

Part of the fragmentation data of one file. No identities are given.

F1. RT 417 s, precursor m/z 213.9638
m/z 134.0069 (88) m/z 150.0019 (16)
m/z 213.9638 (100)
